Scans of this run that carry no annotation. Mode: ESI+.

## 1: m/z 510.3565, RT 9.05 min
mz,I(rel)
89.0629,1.6
97.1012,0.9
133.0885,3.3
144.0781,0.8
166.0929,0.9
177.1205,0.9
188.1067,1.3
256.2673,2.0
333.1916,1.0
377.2176,1.2
421.2448,1.4
481.2688,1.0
510.3551,100.0

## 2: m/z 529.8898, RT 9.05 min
mz,I(rel)
88.0747,42.7
89.0598,45.5
133.0892,100.0
177.1187,44.9
184.8934,49.4
283.2708,80.9

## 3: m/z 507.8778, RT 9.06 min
mz,I(rel)
89.0617,100.0
133.0879,99.2
144.0788,50.9
177.1160,49.6
184.8920,54.2
221.1433,32.6
265.1736,23.2
457.3154,22.9
481.2692,30.5
505.3310,21.6

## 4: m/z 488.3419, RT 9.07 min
mz,I(rel)
80.9526,1.9
89.0611,3.7
144.0844,1.6
177.1182,2.0
184.8927,1.8
377.2209,1.7
481.2731,2.2
488.3415,100.0

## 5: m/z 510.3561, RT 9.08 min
mz,I(rel)
144.0795,5.6
184.8908,7.5
256.2682,7.8
283.2718,7.7
284.2711,4.5
510.3563,100.0

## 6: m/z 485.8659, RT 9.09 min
mz,I(rel)
184.8933,100.0

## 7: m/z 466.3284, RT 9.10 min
mz,I(rel)
455.4294,10.1
466.3278,100.0

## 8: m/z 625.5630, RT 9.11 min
mz,I(rel)
115.0888,23.1
347.3125,4.5
365.3246,16.5
366.3114,9.4
383.3349,11.0
384.3377,3.1
393.9807,5.3
413.9838,3.3
455.9969,3.4
476.0070,4.1
477.9978,5.9
540.0152,14.1
541.0209,5.0
558.0284,5.7
622.0410,100.0
623.0420,41.5
624.0421,6.5
625.5625,17.0

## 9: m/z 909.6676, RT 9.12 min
mz,I(rel)
184.0785,26.3
283.0263,5.7
284.0083,2.7
603.5426,7.8
604.5511,4.7
605.5580,5.7
727.5911,2.7
740.5327,3.7
839.7089,2.7
906.7707,3.4
907.5341,3.5
909.6630,100.0

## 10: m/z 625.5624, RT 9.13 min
mz,I(rel)
115.0887,46.8
116.0728,6.8
347.3139,7.6
357.3188,5.7
365.3238,26.0
366.3111,13.9
383.3342,27.4
384.3361,6.7
401.3436,5.8
455.9977,4.0
476.0033,4.2
477.9969,4.6
540.0150,16.2
558.0306,5.1
622.0404,100.0
623.0431,37.7
624.0453,6.3
625.5627,24.8

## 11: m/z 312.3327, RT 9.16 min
mz,I(rel)
88.0765,10.6
102.0930,5.6
184.8930,6.8
310.3129,5.2
312.3325,100.0

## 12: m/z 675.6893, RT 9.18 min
mz,I(rel)
95.0872,3.3
97.1030,5.9
109.1032,4.1
111.1190,5.2
114.0934,4.0
121.1032,4.1
128.1094,4.0
135.1194,6.6
142.1255,3.4
149.1354,5.2
163.1514,4.1
184.1734,3.3
303.3112,16.4
304.3144,4.2
321.3218,28.6
322.3251,6.8
338.3487,100.0
339.3518,27.2

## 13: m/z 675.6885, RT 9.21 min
mz,I(rel)
97.1016,9.7
111.1206,8.8
114.0945,8.8
128.1104,8.6
142.9411,61.0
149.1350,9.5
184.0773,13.0
264.2744,8.6
303.3117,19.7
321.3227,23.9
338.3497,100.0
339.3531,21.4
369.3555,15.4
536.5115,59.5
537.5201,21.9
538.5268,28.9
539.5330,8.7
673.5503,14.9

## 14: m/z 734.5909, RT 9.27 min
mz,I(rel)
164.9229,7.8
264.2736,16.8
265.2634,8.0
272.2640,8.9
282.2841,50.0
283.2891,11.6
300.2943,20.5
301.3008,6.6
314.2751,4.7
318.3057,4.2
518.5066,4.9
536.5125,16.7
537.5175,4.5
554.5231,100.0
555.5257,36.9
556.5295,7.4
572.5353,34.9
573.5365,19.7

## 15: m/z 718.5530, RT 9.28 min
mz,I(rel)
121.1039,3.1
142.9407,12.8
164.9248,5.1
184.0768,5.8
239.2405,6.0
262.2595,3.9
263.2602,4.0
264.8493,3.5
265.2570,5.6
280.2678,3.7
282.2846,7.6
308.3025,5.3
339.2969,8.2
575.5131,3.6
576.5154,3.5
577.5284,100.0
578.5323,45.9
579.5345,9.0

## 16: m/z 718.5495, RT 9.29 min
mz,I(rel)
95.0873,4.6
109.1036,3.6
142.9410,18.1
164.9233,4.5
184.0773,4.2
239.2399,6.4
265.2592,7.1
282.2836,14.1
283.2883,3.2
308.3005,7.0
313.2788,4.1
339.2953,9.5
575.5139,7.3
577.5277,100.0
578.5332,45.1
579.5356,9.3

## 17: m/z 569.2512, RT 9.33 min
mz,I(rel)
142.9419,11.6
164.9235,100.0
166.9193,3.5
280.2669,4.9
282.2865,3.8
425.4089,6.1
566.5735,4.0
566.6352,24.3
567.6338,7.8

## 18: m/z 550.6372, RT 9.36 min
mz,I(rel)
123.1192,1.9
142.9412,63.7
262.2573,7.8
263.2426,9.4
280.2682,34.4
281.2711,6.1
282.2817,2.1
298.2799,3.8
298.3508,4.7
550.6373,100.0

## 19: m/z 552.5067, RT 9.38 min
mz,I(rel)
142.9412,35.3
280.2697,9.6
550.6373,100.0

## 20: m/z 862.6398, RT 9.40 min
mz,I(rel)
252.2730,8.1
264.2735,100.0
265.2770,19.2
282.2836,15.3
490.5061,3.1
502.5067,10.7
503.5113,4.3
520.5170,59.4
521.5208,24.7
522.5238,5.1
844.6281,12.2
845.6285,6.4

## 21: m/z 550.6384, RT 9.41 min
mz,I(rel)
142.9412,13.0
184.8942,2.2
282.2827,2.3
295.2750,1.3
296.2626,1.4
298.3521,3.2
355.0748,1.3
536.5060,1.7
547.4787,2.7
550.6376,100.0

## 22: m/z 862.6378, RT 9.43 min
mz,I(rel)
252.2740,9.9
264.2734,100.0
265.2772,21.1
282.2842,16.1
283.2870,3.2
490.5049,3.7
502.5074,11.1
503.5097,5.1
520.5164,54.5
521.5204,19.8
522.5206,3.3
844.6266,9.2
845.6271,5.7

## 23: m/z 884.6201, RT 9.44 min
mz,I(rel)
184.0765,15.3
185.0804,2.2
262.2555,2.4
272.2599,3.9
283.0238,9.6
305.9874,2.6
369.2732,2.2
538.5283,10.5
539.5309,7.4
540.5311,3.4
546.5297,2.2
548.5424,3.6
556.5404,11.8
557.5355,5.2
740.5729,5.8
741.5753,5.5
742.5800,2.3
884.6191,100.0

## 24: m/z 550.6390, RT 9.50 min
mz,I(rel)
142.9396,2.5
184.8906,2.4
185.8933,1.1
280.2660,1.4
281.3015,2.3
282.2845,4.4
283.2932,1.3
295.1248,1.1
295.2763,1.7
296.2642,5.2
298.3546,1.7
299.3141,2.0
313.2901,1.8
548.4501,1.4
550.6376,100.0

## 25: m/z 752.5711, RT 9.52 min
mz,I(rel)
83.0866,4.3
95.0864,6.7
97.1015,4.9
184.0770,66.3
266.2877,5.9
279.2737,7.4
282.2817,3.9
363.2946,5.3
364.2671,24.9
389.3105,100.0
390.3126,28.8
391.3172,5.4
568.5385,5.3
569.5451,10.4
587.5489,5.0
611.5463,9.4
612.5551,5.3
613.5612,5.5

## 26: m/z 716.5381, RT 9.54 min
mz,I(rel)
95.0867,9.1
135.1196,10.0
184.0762,39.6
195.0070,6.5
239.2419,7.5
264.2729,6.9
280.2699,5.0
282.2833,34.9
283.2859,8.6
306.2869,5.4
308.2996,8.0
337.2793,24.9
338.2822,6.3
339.2942,13.5
575.5118,100.0
576.5150,39.3
577.5272,97.9
578.5306,26.2

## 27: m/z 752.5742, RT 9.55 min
mz,I(rel)
81.0689,4.1
93.0702,4.5
95.0867,6.6
184.0763,65.7
185.0784,3.9
266.2860,4.5
279.2724,18.6
280.2758,5.4
313.2801,13.8
335.2622,9.5
361.2765,3.8
364.2657,19.9
389.3111,100.0
390.3147,35.8
391.3163,6.4
465.3963,3.9
569.5400,6.3
611.5510,5.3

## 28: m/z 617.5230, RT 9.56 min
mz,I(rel)
95.0868,18.4
109.1026,16.1
121.1033,11.7
135.1192,13.9
149.1347,11.9
261.2242,14.5
263.2414,11.9
335.2645,17.1
337.2790,71.2
338.2806,12.7
339.2953,19.0
477.9955,17.1
540.0165,46.3
543.4852,12.8
558.0234,19.3
599.5093,39.1
600.5153,20.5
617.5228,100.0

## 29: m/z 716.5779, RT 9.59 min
mz,I(rel)
252.2733,21.7
253.2764,3.9
264.2735,100.0
265.2772,19.0
272.2633,3.9
282.2845,13.9
506.5005,7.1
518.5013,24.2
519.5037,9.0
520.5128,5.9
536.5129,13.5
537.5162,6.6
575.5140,6.2
576.5159,3.1
577.5263,3.5
698.5684,5.6

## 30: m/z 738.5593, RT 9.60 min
mz,I(rel)
120.9679,0.8
164.0107,1.5
184.0772,1.9
282.2835,1.2
306.2889,0.5
308.3011,0.5
337.2798,0.7
339.2957,0.5
484.3332,0.9
558.4979,0.6
575.5073,0.5
576.5078,0.6
597.5050,0.7
599.5345,0.5
603.5444,1.1
738.5598,100.0

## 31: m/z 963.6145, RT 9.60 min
mz,I(rel)
305.9868,1.9
681.3631,3.1
683.3722,5.1
684.3846,1.4
738.5656,5.9
739.5701,3.5
963.6160,100.0

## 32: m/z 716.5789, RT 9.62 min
mz,I(rel)
184.0764,16.2
252.2727,18.5
264.2736,100.0
265.2772,22.7
282.2839,28.7
283.2886,6.0
337.2784,22.0
339.2951,10.5
506.5018,7.7
518.5000,18.9
519.5078,7.9
520.5150,6.3
536.5143,13.4
537.5169,6.0
575.5118,38.1
576.5169,20.6
577.5275,34.7
578.5295,6.7

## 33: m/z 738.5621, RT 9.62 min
mz,I(rel)
120.9680,11.5
164.0111,13.0
184.0762,16.4
282.2845,10.7
306.2854,4.0
308.3096,3.7
339.2949,9.2
402.2439,6.5
431.2190,3.5
575.5147,3.6
597.4965,6.8
599.5087,4.4
599.5486,5.4
601.5273,12.0
603.5463,7.2
693.4993,3.4
695.4806,3.4
738.5620,100.0

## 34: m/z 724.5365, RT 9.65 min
mz,I(rel)
93.0717,5.9
97.0668,5.4
119.0868,7.6
133.1045,5.0
135.1191,5.3
184.0773,5.1
203.1823,14.5
266.2893,13.8
269.2270,5.2
279.2735,12.8
361.2798,100.0
362.2833,30.2
363.2865,4.9
364.2682,27.9
365.2678,6.1
583.5176,11.5
584.5235,4.9
668.5069,7.8

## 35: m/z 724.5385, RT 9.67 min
mz,I(rel)
91.0560,5.4
93.0710,6.4
95.0861,6.9
107.0877,5.9
119.0870,5.6
121.1039,6.5
129.0566,5.4
133.1034,12.3
135.1185,5.6
203.1823,13.3
266.2908,9.1
269.2309,6.2
279.2735,13.3
361.2789,100.0
362.2826,29.7
364.2667,25.6
365.2707,7.6
583.5141,7.5

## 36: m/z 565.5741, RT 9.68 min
mz,I(rel)
281.2998,18.7
282.2852,100.0
283.2870,24.4
284.2962,3.5
299.3107,25.5
300.3129,4.0
309.3304,18.9
310.3146,99.9
311.3194,24.7
327.3416,27.0
328.3492,4.7
565.5748,10.0

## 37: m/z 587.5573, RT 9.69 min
mz,I(rel)
184.8912,1.4
558.0213,0.8
585.4799,23.9
587.5573,100.0

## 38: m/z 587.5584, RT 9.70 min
mz,I(rel)
184.8889,1.0
529.4678,0.9
558.0239,1.1
585.4814,13.0
586.0515,0.5
587.5575,100.0

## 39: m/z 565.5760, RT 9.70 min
mz,I(rel)
281.3005,17.1
282.2845,96.4
283.2873,29.8
299.3115,31.1
300.3163,6.4
309.3320,23.4
310.3163,100.0
311.3192,31.9
312.3221,3.2
327.3430,27.0
328.3444,6.2
565.5786,8.6

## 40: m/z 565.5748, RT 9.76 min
mz,I(rel)
281.2993,19.8
282.2841,100.0
283.2867,21.2
299.3100,22.3
300.3137,6.4
309.3317,16.4
310.3162,99.2
311.3195,20.6
327.3421,23.7
328.3447,5.6
565.5743,8.3

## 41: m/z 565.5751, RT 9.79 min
mz,I(rel)
281.2994,18.8
282.2842,94.3
283.2860,20.3
299.3106,21.1
300.3145,4.3
309.3306,15.9
310.3156,100.0
311.3187,22.9
327.3419,26.0
328.3462,5.7
565.5757,8.1

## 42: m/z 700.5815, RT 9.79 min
mz,I(rel)
184.0758,25.8
252.2726,9.7
264.2726,100.0
265.2763,19.7
266.2830,3.1
282.2840,14.0
502.5039,4.1
503.5075,3.2
520.5170,11.8
521.5179,4.5
682.5698,3.2

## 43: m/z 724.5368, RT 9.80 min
mz,I(rel)
81.0697,4.3
91.0552,4.1
95.0863,5.6
105.0713,4.0
119.0877,5.8
121.1035,4.6
133.1024,5.6
203.1832,15.7
266.2898,12.0
269.2323,4.6
279.2745,11.6
361.2797,100.0
362.2831,32.0
364.2671,31.5
365.2688,6.1
583.5152,8.1
584.5217,6.8
722.5622,41.9

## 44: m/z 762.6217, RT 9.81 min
mz,I(rel)
184.0760,19.8
185.0768,3.4
254.2530,3.3
264.2740,19.4
265.2568,10.3
282.2848,64.0
283.2871,11.5
300.2950,36.5
301.2995,7.0
546.5323,3.4
564.5440,20.3
565.5480,7.8
582.5541,100.0
583.5567,40.5
584.5611,8.9
600.5652,37.0
601.5698,24.0
759.5851,3.8

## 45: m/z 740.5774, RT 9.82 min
mz,I(rel)
147.0682,7.7
149.0465,12.4
184.0771,11.1
221.0875,7.7
225.0476,8.4
239.0988,7.4
281.0548,15.4
299.0659,24.2
310.3148,6.8
339.2970,7.0
341.0236,13.0
355.0754,7.3
359.0331,12.7
415.0454,9.3
601.5275,18.5
602.5297,8.6
603.5419,12.9
740.5759,100.0

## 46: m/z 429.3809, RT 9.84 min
mz,I(rel)
137.0976,4.0
149.0970,9.8
163.1138,16.9
165.0932,100.0
166.0965,11.1
173.1335,6.9
175.1138,5.8
177.0936,9.4
177.1283,5.1
184.8927,4.6
187.1140,5.8
191.1100,11.3
201.1304,4.4
205.1261,16.9
219.1426,11.2
233.1573,9.2
324.3283,4.5
429.3802,20.5

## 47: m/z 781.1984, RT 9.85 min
mz,I(rel)
184.0750,28.7
223.0683,6.0
225.0511,5.5
285.0148,7.9
299.0653,9.6
300.0670,5.5
301.0687,8.2
341.0235,6.2
355.0746,17.2
356.0751,9.2
357.0772,13.2
361.0346,8.2
371.1057,7.0
373.1020,5.9
389.3102,8.5
390.3194,5.1
429.0917,4.6
781.1979,100.0

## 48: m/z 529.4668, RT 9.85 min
mz,I(rel)
80.9485,5.9
82.9477,3.6
184.8908,8.4
190.9047,6.7
527.4449,12.8
529.4655,100.0

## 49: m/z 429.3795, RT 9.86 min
mz,I(rel)
81.0701,4.0
95.0874,5.6
139.0763,4.8
149.0995,13.4
163.1134,15.3
164.1150,4.0
165.0940,100.0
166.0965,12.0
175.1143,6.3
177.0940,19.1
177.1310,6.9
187.1121,5.2
191.1123,13.5
205.1242,14.4
206.1306,4.0
219.1416,13.1
233.1588,4.3
429.3780,8.1

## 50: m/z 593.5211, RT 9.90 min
mz,I(rel)
95.0864,11.1
97.1035,8.5
109.1036,7.6
123.1185,9.6
133.1043,4.4
137.1358,6.7
239.2408,9.7
245.2312,9.6
263.2408,9.5
264.2446,5.0
310.3141,5.3
313.2788,100.0
314.2848,22.2
337.2794,73.8
338.2827,13.1
575.5125,27.4
576.5170,10.7
591.5503,4.5

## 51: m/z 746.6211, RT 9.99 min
mz,I(rel)
184.0762,12.0
264.2738,23.8
282.2835,37.9
283.2865,8.3
284.3012,8.1
300.2956,30.7
310.3138,12.0
318.3055,17.5
361.2818,16.5
390.2841,7.0
548.5463,16.6
566.5591,100.0
567.5613,44.7
568.5641,7.8
584.5674,51.6
585.5723,30.3
603.5443,32.5
604.5422,14.4

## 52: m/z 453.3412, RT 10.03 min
mz,I(rel)
80.9485,6.3
82.9470,6.5
166.1235,4.9
184.8927,11.4
187.0403,100.0
188.0446,8.1
237.1073,7.2
267.1241,5.6
453.3464,14.1

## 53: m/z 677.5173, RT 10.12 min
mz,I(rel)
128.0338,1.4
311.2610,4.3
312.2648,1.2
348.2572,1.4
373.2927,1.0
417.2785,1.7
435.2892,12.6
436.2888,3.1
572.4724,0.8
590.4824,9.4
591.4865,3.7
592.4951,1.0
615.5195,1.3
659.5005,4.4
660.5052,1.8
674.5853,1.1
675.5295,0.9
677.5158,100.0

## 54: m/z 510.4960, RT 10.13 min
mz,I(rel)
80.9487,6.7
208.2071,14.0
224.2423,6.0
225.2413,5.4
236.2405,75.1
237.2450,14.4
242.8490,6.2
250.2565,7.1
252.2728,9.6
254.2518,15.2
264.2725,100.0
265.2743,32.8
282.2849,29.1
283.2755,7.2
408.4258,24.0
409.4339,9.8
492.4842,6.5
508.3412,8.0

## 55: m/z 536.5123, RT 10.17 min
mz,I(rel)
250.2568,10.7
262.2574,100.0
263.2606,21.9
280.2682,12.7
281.2712,4.4
282.2831,4.1

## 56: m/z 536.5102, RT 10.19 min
mz,I(rel)
250.2570,8.9
262.2567,100.0
263.2605,20.1
264.2684,5.4
280.2686,14.7
281.2713,5.0
282.2844,12.1

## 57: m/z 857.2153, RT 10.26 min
mz,I(rel)
184.0761,6.5
223.0635,5.2
224.0669,3.4
225.0641,4.0
299.0726,3.3
301.0619,3.0
343.0222,3.3
355.0743,6.7
356.0760,7.9
357.0723,13.2
358.0732,6.4
361.0291,7.5
373.0980,3.4
431.0931,3.6
786.5665,3.1
855.2162,100.0
855.6936,4.5
857.2154,62.8

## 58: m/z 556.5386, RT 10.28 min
mz,I(rel)
252.2730,23.3
256.2668,5.8
264.2724,100.0
265.2756,21.3
282.2836,28.6
283.2886,5.4
300.2947,11.4
301.2987,5.1
318.3081,5.5
518.5007,4.3
520.5150,3.6
538.5283,19.3
539.5316,6.8

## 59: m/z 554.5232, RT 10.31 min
mz,I(rel)
252.2732,26.8
253.2749,5.9
264.2732,100.0
265.2769,22.2
282.2844,15.4
283.2880,3.1
506.4985,3.3
518.5004,4.6
551.6401,9.6

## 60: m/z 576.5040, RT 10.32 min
mz,I(rel)
109.1025,5.5
117.9593,5.9
181.0863,3.7
282.2803,3.6
515.4850,4.3
573.4009,4.8
573.5059,12.9
574.4979,10.1
576.5040,100.0

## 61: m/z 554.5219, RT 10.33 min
mz,I(rel)
252.2719,25.2
253.2733,4.3
264.2723,100.0
265.2758,18.7
282.2837,17.9
300.2942,3.2
518.5046,4.8
538.5236,3.2
550.6343,4.4
551.6403,67.9
552.6431,17.4

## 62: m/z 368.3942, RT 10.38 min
mz,I(rel)
80.9479,10.4
82.9445,9.2
88.0768,6.0
102.0907,4.6
109.1026,3.6
116.1075,3.5
123.0430,4.8
133.1020,3.1
147.1143,5.4
184.8871,3.5
237.1155,4.8
268.2715,4.2
324.3310,5.9
368.3929,100.0

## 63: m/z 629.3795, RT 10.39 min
mz,I(rel)
123.0457,8.0
193.0862,3.7
285.0072,3.8
299.0714,7.7
355.0732,7.3
371.1076,3.5
571.5134,7.3
585.5370,12.3
627.5396,26.7
629.3797,100.0

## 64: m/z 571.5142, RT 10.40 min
mz,I(rel)
177.0923,4.0
179.0681,3.6
237.1168,2.8
569.2653,2.5
569.3140,6.6
569.4912,19.5
571.5101,100.0

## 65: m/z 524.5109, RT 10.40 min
mz,I(rel)
160.0778,5.4
190.9049,6.4
235.1314,6.4
238.2583,5.4
250.2560,100.0
251.2588,17.7
264.2733,6.9
265.2713,5.0
268.2673,20.6
269.2734,5.9
295.1618,6.2
521.3159,5.2
522.6027,29.5

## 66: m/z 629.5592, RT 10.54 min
mz,I(rel)
225.0447,11.1
355.0730,8.3
357.0697,7.8
626.5180,15.8
627.5364,28.0
629.5589,100.0

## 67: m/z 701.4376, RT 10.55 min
mz,I(rel)
80.9483,3.9
123.0421,3.4
223.0681,3.1
228.1513,4.6
355.0735,5.3
497.2938,3.1
535.4454,3.1
645.3764,100.0
646.3810,43.7
647.3778,8.8
648.3803,4.1
698.6276,4.0
699.5895,11.5

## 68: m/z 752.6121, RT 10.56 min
mz,I(rel)
203.1868,1.3
208.8918,1.1
307.3008,1.2
361.2779,5.9
362.2809,2.4
373.2358,0.9
392.2980,1.8
611.5490,1.2
749.5828,1.3
752.6111,100.0

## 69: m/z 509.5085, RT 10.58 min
mz,I(rel)
226.2199,11.5
253.2690,13.6
254.2523,76.3
255.2543,23.0
256.2625,3.3
271.2792,14.3
272.2835,4.8
281.2993,15.2
282.2834,100.0
283.2868,23.8
299.3091,12.6
300.3174,4.4
310.3157,15.4
311.3191,4.8
327.3414,3.6
507.3391,5.8
509.5125,4.8

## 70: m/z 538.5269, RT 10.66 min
mz,I(rel)
252.2717,11.0
264.2725,100.0
265.2759,22.1
282.2831,15.8
283.2883,3.1

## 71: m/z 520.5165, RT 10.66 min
mz,I(rel)
252.2722,14.2
264.2724,100.0
265.2760,25.9
282.2829,19.8

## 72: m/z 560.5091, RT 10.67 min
mz,I(rel)
80.9471,0.6
267.2749,0.7
310.3150,0.7
557.4949,3.4
558.5034,2.0
560.5084,100.0

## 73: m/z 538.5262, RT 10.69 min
mz,I(rel)
252.2719,11.4
264.2722,100.0
265.2758,21.0
282.2831,15.7
283.2859,3.3

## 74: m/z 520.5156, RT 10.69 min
mz,I(rel)
236.2417,3.0
252.2723,9.9
264.2723,100.0
265.2756,19.7
282.2831,15.4
283.2852,4.4

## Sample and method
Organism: Homo sapiens
MS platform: maXis
Material: saliva
Time: time point 2
Treatment: after tooth brushing
Extract: methanol
Project: SEED - Saliva Metabolomics
